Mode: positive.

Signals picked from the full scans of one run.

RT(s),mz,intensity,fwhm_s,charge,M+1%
1058,598.853,1.4e1,5,-,-
1058,766.726,1.2e1,5,-,-
1059,536.512,2.6e1,4,-,-
1059,744.740,1.8e1,4,-,-
1059,809.865,1.5e1,4,-,-
1059,667.709,1.2e1,5,-,-
1059,725.641,8.1e0,5,-,-
1059,568.599,3.1e1,6,-,-
1059,686.667,3.0e1,4,-,-
1059,585.547,2.6e1,3,-,-
1059,573.513,2.3e1,9,-,-
1059,571.494,1.9e1,5,-,-
1059,478.427,8.1e0,5,-,-
1060,633.612,3.4e1,5,-,-
1060,644.600,3.4e1,5,-,-
1060,595.601,3.0e1,4,-,-
1060,574.543,2.9e1,8,-,-
1060,524.823,1.3e1,4,-,-
1060,605.584,3.9e1,2,-,-
1061,672.649,2.9e1,6,-,-
1061,469.941,2.4e1,7,-,-
1061,713.665,1.1e1,4,-,-
1061,532.486,1.8e1,4,-,-
1062,567.565,3.0e1,4,-,-
1062,629.572,2.7e1,6,-,-
1062,702.690,2.5e1,4,-,-
1062,712.675,2.2e1,3,-,-
1062,533.476,2.0e1,8,-,-
1062,492.451,1.5e1,7,-,-
1062,554.568,3.7e1,3,-,-
1062,508.492,2.2e1,6,-,-
1062,493.445,1.2e1,4,-,-
1063,537.518,2.5e1,7,-,-
1063,503.435,1.3e1,4,-,-
1063,617.585,3.2e1,6,-,-
1063,563.529,3.2e1,5,-,-
1063,642.588,2.9e1,5,-,-
1063,575.526,2.6e1,4,-,-
1063,535.501,2.2e1,6,-,-
1063,714.699,1.8e1,6,-,-
1064,630.604,3.4e1,5,-,-
1064,304.980,1.6e1,5,-,-
1064,562.539,3.4e1,8,-,-
1064,635.627,3.4e1,5,-,-
1064,589.549,3.2e1,9,-,-
1064,613.556,3.1e1,5,-,-
1064,678.678,2.8e1,2,-,-
1064,534.496,2.7e1,5,-,-
1064,569.470,1.7e1,4,-,-
1064,583.488,1.1e1,3,-,-
1065,672.649,3.6e1,3,-,-
1065,638.661,3.6e1,4,-,-
1065,601.553,3.7e1,5,-,-
1065,595.596,3.3e1,4,-,-
1065,538.548,3.1e1,3,-,-
1065,614.558,2.6e1,5,-,-
1066,577.545,3.4e1,3,-,-
1066,615.564,3.2e1,8,-,-
1066,600.544,2.7e1,3,-,-
1066,551.546,2.6e1,6,-,-
1066,675.630,2.3e1,5,-,-
1066,257.143,1.0e1,3,-,-
1066,624.640,4.0e1,5,-,-
1066,564.559,3.8e1,3,-,-
1066,562.532,3.2e1,5,-,-
1067,273.174,3.6e1,5,-,-
1067,706.715,3.0e1,4,-,-
1067,443.356,1.6e1,5,-,-
1067,573.506,2.0e1,3,-,-
1070,359.813,1.6e1,5,-,-
1071,139.470,2.2e1,3,-,-
1072,145.932,3.9e1,4,-,-
1072,126.965,3.8e1,4,-,-
1072,520.724,2.2e1,5,-,-
1072,487.755,2.0e1,4,-,-
1073,446.719,3.2e1,4,-,-
1073,214.896,2.7e1,2,-,-
1073,458.744,2.6e1,5,-,-
1073,293.863,3.5e1,6,-,-
1073,413.759,1.8e1,4,-,-
1073,534.653,1.3e1,3,-,-
1074,133.932,3.7e1,3,-,-
1074,229.869,1.1e1,5,-,-
1074,294.863,2.2e1,7,-,-
1074,167.987,1.0e1,4,-,-
1074,714.597,6.4e0,4,-,-
1075,508.719,1.5e1,3,-,-
1075,435.743,1.6e1,6,-,-
1076,262.858,3.1e1,4,-,-
1076,201.009,2.4e1,4,-,-
1076,163.996,2.3e1,8,-,-
1076,434.718,2.2e1,2,-,-
1076,102.512,1.1e1,5,-,-
1076,638.655,8.1e0,4,-,-
1077,223.996,2.0e1,2,-,-
1077,253.915,9.9e0,4,-,-
1077,125.972,2.1e1,5,-,-
1077,136.461,1.5e1,3,-,-
1077,151.955,1.4e1,5,-,-
1077,109.525,7.1e0,4,-,-
1078,110.521,3.6e1,12,-,-
1078,435.733,1.3e1,5,-,-
1078,377.790,7.9e0,7,-,-
1078,512.838,3.9e1,8,-,-
1078,420.784,2.4e1,5,-,-
1078,110.970,1.0e1,2,-,-
1079,353.806,8.0e0,4,-,-
1079,494.825,3.1e1,5,-,-
1079,155.996,2.3e1,3,-,-
1079,242.891,1.8e1,5,-,-
1079,125.473,1.4e1,7,-,-
1079,122.964,9.1e0,4,-,-
1080,136.467,1.6e1,5,-,-
1080,127.974,1.1e1,3,-,-
1080,257.900,1.0e1,4,-,-
1080,201.876,5.1e0,4,-,-
1080,316.808,7.1e0,5,-,-
1080,134.477,4.5e0,4,-,-
1080,296.906,4.1e0,5,-,-
1081,263.870,3.6e1,6,-,-
1081,480.725,3.5e1,11,-,-
1081,276.905,2.9e1,6,-,-
1081,130.014,7.2e0,6,-,-
1081,137.962,6.1e0,3,-,-
1081,102.014,8.1e0,7,-,-
1081,552.668,7.1e0,4,-,-
1082,244.881,2.5e1,7,-,-
1082,484.747,5.1e0,5,-,-
1082,121.958,4.1e0,4,-,-
1082,131.971,2.1e1,6,-,-
1082,270.900,2.0e1,4,-,-
1082,404.820,1.8e1,4,-,-
1082,213.893,1.1e1,4,-,-
1082,108.964,1.0e1,4,-,-
1082,495.821,4.1e0,7,-,-
1083,110.523,2.2e1,7,-,-
1083,137.988,1.6e1,2,-,-
1083,185.922,1.0e1,3,-,-
1083,153.952,8.1e0,5,-,-
1083,786.529,5.1e0,5,-,-
1083,109.022,1.7e1,12,-,-
1083,139.002,1.7e1,2,-,-
1083,136.461,1.2e1,4,-,-
1084,155.989,2.1e1,7,-,-
1084,493.735,7.1e0,5,-,-
1084,112.963,3.6e1,7,-,-
1084,597.648,1.9e1,7,-,-
1084,217.865,1.4e1,5,-,-
1084,109.028,1.1e1,3,-,-
1084,455.781,1.1e1,4,-,-
1084,193.926,1.0e1,5,-,-
1084,714.595,9.1e0,3,-,-
1085,149.957,2.2e1,3,-,-
1086,509.725,2.7e1,7,-,-
1086,199.988,1.4e1,2,-,-
1086,131.935,1.1e1,4,-,-
1086,143.965,3.8e1,2,-,-
1086,153.005,9.5e0,3,-,-
1086,199.997,9.1e0,4,-,-
1086,108.962,6.1e0,6,-,-
1087,479.730,8.1e0,6,-,-
1087,100.016,5.1e0,5,-,-
1088,117.937,2.3e1,11,-,-
1088,172.993,7.1e0,3,-,-
1088,409.805,1.2e1,5,-,-
1088,273.915,6.1e0,4,-,-
1089,263.877,3.7e1,8,-,-
1089,156.972,2.5e1,4,-,-
1089,117.962,1.1e1,3,-,-
1089,254.868,1.0e1,4,-,-
1089,156.968,2.1e1,4,-,-
1089,126.971,1.8e1,6,-,-
1089,142.804,6.1e0,5,-,-
1090,453.802,2.4e1,4,-,-
1090,598.668,1.3e1,3,-,-
1090,153.962,1.1e1,5,-,-
1090,241.895,2.3e1,4,-,-
1090,141.008,8.1e0,4,-,-
1091,481.736,1.4e1,6,-,-
1091,144.982,1.1e1,4,-,-
1091,149.959,1.7e1,4,-,-
1091,247.871,1.3e1,5,-,-
1092,125.967,8.7e0,8,-,-
1092,296.863,4.1e0,3,-,-
1092,142.468,3.0e0,4,-,-
1093,115.972,2.6e1,4,-,-
1093,218.869,6.1e0,3,-,-
1093,142.698,2.0e0,3,-,-
1093,263.873,3.5e1,7,-,-
1093,112.957,2.3e1,5,-,-
1093,131.975,1.7e1,5,-,-
1093,141.873,3.0e0,4,-,-
1094,235.881,9.4e0,6,-,-
1094,114.967,3.9e1,5,-,-
1094,152.971,7.2e0,4,-,-
1094,195.921,6.1e0,4,-,-
1094,261.861,5.6e0,10,-,-
1094,599.658,4.1e0,5,-,-
1095,100.935,6.1e0,4,-,-
1095,131.936,9.1e0,4,-,-
